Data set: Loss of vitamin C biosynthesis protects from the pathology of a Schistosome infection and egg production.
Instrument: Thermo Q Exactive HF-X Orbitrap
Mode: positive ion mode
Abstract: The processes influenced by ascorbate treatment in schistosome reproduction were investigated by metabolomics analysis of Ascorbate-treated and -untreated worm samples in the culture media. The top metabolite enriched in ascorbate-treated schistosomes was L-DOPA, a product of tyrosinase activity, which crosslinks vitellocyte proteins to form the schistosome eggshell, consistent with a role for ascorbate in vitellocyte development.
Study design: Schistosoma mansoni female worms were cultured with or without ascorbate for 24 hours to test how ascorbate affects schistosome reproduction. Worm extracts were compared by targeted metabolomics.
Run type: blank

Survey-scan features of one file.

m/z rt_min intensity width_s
355.069 1.06 3.1e6 9
149.023 1.08 1.5e7 4
223.063 1.08 2.0e6 6
445.119 1.08 1.7e6 4
191.179 1.10 6.3e6 7
105.070 1.10 5.5e6 9
135.116 1.10 4.7e6 7
91.054 1.10 4.6e6 6
267.171 1.10 3.9e6 8
98.984 1.10 3.3e6 6
637.303 1.10 3.0e6 6
95.085 1.10 2.3e6 12
107.085 1.10 1.7e6 6
663.452 1.12 1.9e7 10
376.259 1.12 1.3e7 7
430.242 1.12 1.1e7 7
376.305 1.12 7.0e6 8
420.330 1.12 5.8e6 7
463.249 1.12 5.1e6 8
393.285 1.12 3.6e6 8
506.190 1.12 3.6e6 10
404.205 1.12 3.3e6 10
536.163 1.12 3.3e6 6
618.404 1.12 3.0e6 8
387.192 1.12 2.9e6 11
610.181 1.12 2.9e6 7
574.378 1.12 2.6e6 9
330.227 1.12 2.0e6 10
662.429 1.12 2.0e6 9
611.183 1.12 1.9e6 6
399.249 1.12 1.6e6 6
680.477 1.12 1.6e6 16
316.211 1.14 4.2e7 11
387.179 1.14 9.6e6 9
254.174 1.14 1.8e6 10
332.278 1.14 1.7e6 9
530.351 1.14 1.6e6 8
284.206 1.16 1.7e7 8
223.153 1.16 9.9e6 7
103.075 1.16 2.7e6 7
123.080 1.16 1.7e6 14
416.226 1.16 1.6e6 7
240.180 1.17 1.1e8 7
245.135 1.17 8.1e6 9
207.159 1.17 3.4e6 7
388.232 1.19 6.8e6 8
261.109 1.19 3.9e6 9
118.065 1.19 2.7e6 14
381.147 1.19 2.3e6 7
138.055 1.21 4.2e7 8
228.195 1.21 1.2e7 9
166.091 1.21 3.9e6 8
690.425 1.21 3.7e6 8
166.125 1.21 2.7e6 9
166.092 1.21 2.0e6 6
760.582 1.21 1.9e6 9
602.372 1.23 6.4e6 7
179.081 1.23 1.6e6 10
166.086 1.25 5.4e8 10
207.112 1.25 3.5e7 9
288.289 1.25 1.0e7 9
109.101 1.25 4.1e6 14
316.320 1.25 2.6e6 11
94.065 1.25 1.6e6 15
226.164 1.25 1.6e6 5
703.573 1.27 1.1e7 5
304.284 1.27 8.5e6 6
558.347 1.27 6.9e6 7
190.086 1.27 6.0e6 6
646.398 1.27 5.1e6 8
520.331 1.27 4.9e6 5
327.133 1.27 4.7e6 8
165.078 1.27 4.5e6 8
514.320 1.27 4.1e6 8
209.138 1.27 2.6e6 6
332.315 1.27 2.6e6 8
604.352 1.27 2.5e6 6
560.325 1.27 2.4e6 7
330.299 1.27 2.3e6 7
678.468 1.27 1.8e6 8
650.437 1.27 1.8e6 7
701.557 1.27 1.8e6 5
648.378 1.27 1.7e6 8
372.231 1.27 1.7e6 14
692.404 1.27 1.7e6 7
622.405 1.27 1.6e6 7
388.253 1.29 1.5e7 5
432.279 1.29 1.1e7 5
476.305 1.29 7.8e6 6
302.268 1.29 6.3e6 7
114.037 1.29 6.0e6 5
564.357 1.29 4.2e6 7
371.227 1.29 2.8e6 5
608.383 1.29 2.7e6 7
165.112 1.29 2.3e6 5
415.253 1.29 2.0e6 6
453.208 1.29 1.8e6 5
258.279 1.29 1.8e6 5
516.299 1.29 1.6e6 7
160.042 1.31 8.1e7 6
335.105 1.31 6.7e7 5
524.370 1.31 6.1e7 5
496.339 1.31 5.0e7 6
176.070 1.31 5.0e7 5
522.354 1.31 3.9e7 5
344.227 1.31 1.8e7 5
544.338 1.31 8.4e6 5
300.201 1.31 8.2e6 6
520.339 1.31 8.0e6 6
226.179 1.31 7.2e6 7
172.133 1.31 6.8e6 8
239.148 1.31 6.7e6 6
283.174 1.31 6.0e6 3
439.290 1.31 5.2e6 3
357.087 1.31 4.8e6 8
327.200 1.31 4.7e6 3
352.131 1.31 4.4e6 5
195.122 1.31 4.4e6 8
256.174 1.31 4.0e6 3
409.182 1.31 3.9e6 3
570.354 1.31 3.8e6 5
373.061 1.31 3.6e6 5
349.182 1.31 3.3e6 3
230.247 1.31 3.2e6 7
365.157 1.31 3.2e6 5
546.353 1.31 3.2e6 7
247.166 1.31 3.1e6 8
494.322 1.31 3.0e6 3
307.110 1.31 2.0e6 5
170.117 1.31 2.0e6 10
510.354 1.31 2.0e6 5
305.156 1.31 1.9e6 7
244.190 1.33 3.3e6 9
188.070 1.36 5.2e6 10
86.096 1.36 2.4e6 5
189.123 1.36 2.3e6 9
219.133 1.36 2.1e6 9
215.138 1.36 2.0e6 10
171.112 1.38 7.3e6 10
235.119 1.40 2.0e7 9
212.095 1.42 2.0e7 11
118.122 1.42 9.5e6 8
86.096 1.42 3.0e6 6
250.050 1.42 1.6e6 9
210.079 1.44 3.7e7 9
248.035 1.44 7.1e6 8
232.061 1.44 5.5e6 8
95.060 1.44 2.3e6 10
234.076 1.44 1.7e6 10
118.086 1.46 2.0e7 8
134.117 1.46 1.6e7 6
134.117 1.69 3.6e6 6
74.096 1.69 3.2e6 6
118.086 1.71 1.6e7 8
83.060 1.71 6.7e6 15
138.055 1.71 4.4e6 14
118.122 1.71 2.2e6 8
167.089 1.73 5.4e6 14
74.060 1.77 2.8e6 14
171.149 1.82 1.9e6 46
118.086 1.84 1.3e7 16
74.060 1.84 4.7e6 8
234.076 1.86 1.7e6 11
210.079 1.88 3.0e7 7
144.982 1.88 1.3e7 6
166.086 1.94 3.5e7 22
210.079 1.94 3.4e7 31
212.095 1.94 2.8e7 37
74.096 1.94 3.6e6 13
104.107 1.94 2.6e6 5
144.982 2.01 2.0e7 5
88.076 2.01 4.1e6 20
144.982 2.05 2.5e7 8
124.087 2.13 5.6e6 3
144.982 2.15 2.5e7 3
144.982 2.21 3.2e7 5
146.980 2.21 1.3e7 8
124.087 2.21 1.1e7 5
88.076 2.21 4.0e6 11
79.990 2.21 3.3e6 11
86.096 2.21 2.4e6 10
144.982 2.26 2.8e7 5
74.060 2.38 1.8e6 11
146.980 2.40 1.3e7 8
118.086 2.40 6.3e6 8
88.076 2.40 3.8e6 29
144.982 2.51 5.0e7 9
146.980 2.61 2.2e7 13
233.914 2.61 6.7e6 8
324.844 2.61 2.0e6 14
98.071 2.61 1.6e6 6
144.982 2.64 4.3e7 13
423.429 2.68 2.5e6 11
395.399 2.70 1.3e7 7
124.087 2.70 1.2e7 9
160.042 2.70 1.0e7 6
335.105 2.70 6.4e6 7
176.070 2.70 5.7e6 6
524.370 2.72 5.5e7 5
496.339 2.72 5.1e7 5
